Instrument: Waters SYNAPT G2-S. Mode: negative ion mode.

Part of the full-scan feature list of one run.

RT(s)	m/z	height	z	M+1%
432	255.159	2.6e6	-	-
432	286.166	2.4e6	-	-
432	303.148	1.6e6	-	-
432	351.216	1.5e6	-	-
432	387.111	1.3e6	-	-
432	427.195	1.2e6	-	-
432	291.151	7.9e5	-	-
432	714.326	7.7e5	-	-
432	244.043	7.4e5	-	-
432	492.213	7.4e5	-	-
432	270.993	7.0e5	-	-
432	385.183	5.5e5	-	-
434	291.090	5.4e6	1	14
434	345.170	3.8e6	1	23
434	242.140	3.0e6	-	-
434	250.108	1.4e6	-	-
434	343.143	1.3e6	1	26
434	423.075	1.1e6	-	-
434	254.140	1.0e6	-	-
434	447.166	9.3e5	-	-
434	301.149	8.1e5	-	-
434	409.187	7.5e5	-	-
434	656.295	6.3e5	1	63
436	671.288	6.4e6	1	34
436	304.123	5.6e6	-	-
436	260.990	4.5e6	1	10
436	315.000	4.3e6	1	14
436	213.059	3.7e6	-	-
436	669.272	2.4e6	1	36
436	293.015	1.8e6	1	13
436	557.132	1.8e6	1	28
436	210.114	1.6e6	-	-
436	379.083	1.5e6	1	23
436	203.129	1.5e6	-	-
436	382.168	1.5e6	-	-
436	275.007	7.1e5	-	-
436	247.100	5.9e5	-	-
436	429.049	5.7e5	-	-
438	509.237	4.4e6	1	29
438	299.005	4.3e6	1	14
